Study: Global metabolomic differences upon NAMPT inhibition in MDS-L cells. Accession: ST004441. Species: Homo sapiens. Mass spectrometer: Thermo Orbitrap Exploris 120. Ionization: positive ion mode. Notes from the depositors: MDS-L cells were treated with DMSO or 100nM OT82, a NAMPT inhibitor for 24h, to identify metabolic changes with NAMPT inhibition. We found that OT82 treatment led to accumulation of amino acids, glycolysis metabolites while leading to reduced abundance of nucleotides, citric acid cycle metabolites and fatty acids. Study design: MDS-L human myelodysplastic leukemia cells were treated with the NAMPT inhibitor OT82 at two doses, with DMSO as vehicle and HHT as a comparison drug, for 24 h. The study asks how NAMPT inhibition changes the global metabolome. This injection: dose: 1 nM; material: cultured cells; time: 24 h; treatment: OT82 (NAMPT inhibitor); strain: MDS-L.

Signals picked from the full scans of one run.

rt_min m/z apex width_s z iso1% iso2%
1.73 154.475 4.9e4 3 - - -
1.73 291.378 4.9e4 8 - - -
1.73 169.998 4.7e4 36 - - -
1.73 187.957 4.5e4 8 - - -
1.73 181.996 3.2e4 4 - - -
1.73 221.994 2.8e4 4 - - -
1.74 303.884 4.4e5 7 - - -
1.74 223.988 3.8e5 53 - - -
1.74 156.966 2.8e5 33 - - -
1.74 275.889 2.5e5 5 - - -
1.74 204.967 2.0e5 14 - - -
1.74 195.993 1.6e5 7 - - -
1.74 263.684 1.4e5 1 - - -
1.74 90.009 1.3e5 5 - - -
1.74 266.884 1.2e5 6 - - -
1.74 227.983 1.1e5 5 - - -
1.74 263.935 1.1e5 1 - - -
1.74 159.962 1.0e5 15 - - -
1.74 167.999 9.9e4 46 - - -
1.74 317.900 8.3e4 4 - - -
1.74 182.962 7.4e4 36 - - -
1.74 299.889 7.2e4 3 - - -
1.74 174.977 6.7e4 14 - - -
1.74 301.888 6.1e4 2 - - -
1.74 270.887 6.1e4 2 - - -
1.74 177.477 6.1e4 3 - - -
1.74 169.977 6.0e4 6 - - -
1.74 175.977 4.7e4 8 - - -
1.74 163.940 4.7e4 30 - - -
1.74 153.959 4.5e4 2 - - -
1.74 293.855 4.4e4 6 - - -
1.74 271.402 4.3e4 3 - - -
1.74 197.992 4.2e4 6 - - -
1.74 145.929 3.7e4 5 - - -
1.74 265.886 3.6e4 3 - - -
1.74 354.932 3.3e4 4 - - -
1.74 830.756 5.0e5 1 3 93 -
1.74 709.649 4.4e5 1 - - -
1.74 712.650 3.3e5 1 - - -
1.74 621.194 2.7e5 1 - - -
1.74 623.193 2.1e5 1 2 51 -
1.74 712.793 2.0e5 1 - - -
1.74 292.376 2.0e5 8 - - -
1.74 623.444 2.0e5 1 - - -
1.74 711.933 1.7e5 1 - - -
1.74 623.569 1.7e5 1 - - -
1.74 110.522 1.4e5 3 - - -
1.74 830.422 1.3e5 1 - - -
1.74 267.785 9.9e4 1 - - -
1.74 192.138 8.6e4 1 - - -
1.74 166.086 8.5e4 2 - - -
1.74 238.431 8.3e4 4 - - -
1.74 267.985 6.5e4 1 - - -
1.74 508.828 5.4e4 8 - - -
1.74 285.400 4.7e4 2 - - -
1.74 116.524 4.4e4 3 - - -
1.74 490.817 3.8e4 5 - - -
1.74 246.370 3.1e4 3 - - -
1.74 302.886 3.0e4 3 - - -
1.75 830.588 4.3e5 1 3 104 -
1.75 232.154 3.4e5 1 1 12 -
1.75 705.940 3.1e5 1 - - -
1.75 706.226 3.0e5 1 - - -
1.75 195.123 2.0e5 1 - - -
1.75 623.318 2.0e5 1 - - -
1.75 823.763 1.8e5 1 - - -
1.75 708.511 1.1e5 1 - - -
1.75 708.225 1.0e5 1 - - -
1.75 324.420 8.5e4 1 - - -
1.75 170.469 7.2e4 4 - - -
1.75 619.948 7.1e4 1 - - -
1.75 324.621 6.3e4 1 - - -
1.75 708.081 5.7e4 1 - - -
1.75 201.008 2.7e4 24 - - -
1.75 314.092 1.4e5 1 - - -
1.75 708.369 1.3e5 1 - - -
1.75 708.655 1.1e5 1 - - -
1.75 708.798 9.3e4 1 - - -
1.75 620.073 8.9e4 1 - - -
1.75 299.695 8.3e4 1 - - -
1.75 317.881 8.2e4 1 - - -
1.75 826.596 7.3e4 1 - - -
1.75 304.864 5.4e4 1 - - -
1.75 183.988 4.5e4 2 - - -
1.75 290.591 2.6e5 1 - - -
1.75 347.226 1.9e5 1 - - -
1.75 363.237 1.6e5 1 - - -
1.75 256.175 1.6e5 1 - - -
1.75 389.254 1.2e5 1 - - -
1.75 146.118 1.0e5 2 - - -
1.75 290.992 1.0e5 1 - - -
1.75 347.628 9.7e4 1 - - -
1.75 156.102 3.0e4 6 - - -
1.76 292.192 3.2e5 1 - - -
1.76 176.074 2.6e5 2 - - -
1.76 292.443 2.3e5 1 - - -
1.76 290.791 2.2e5 1 - - -
1.76 362.987 1.9e5 1 - - -
1.76 347.427 1.9e5 1 - - -
1.76 112.520 1.0e5 4 - - -
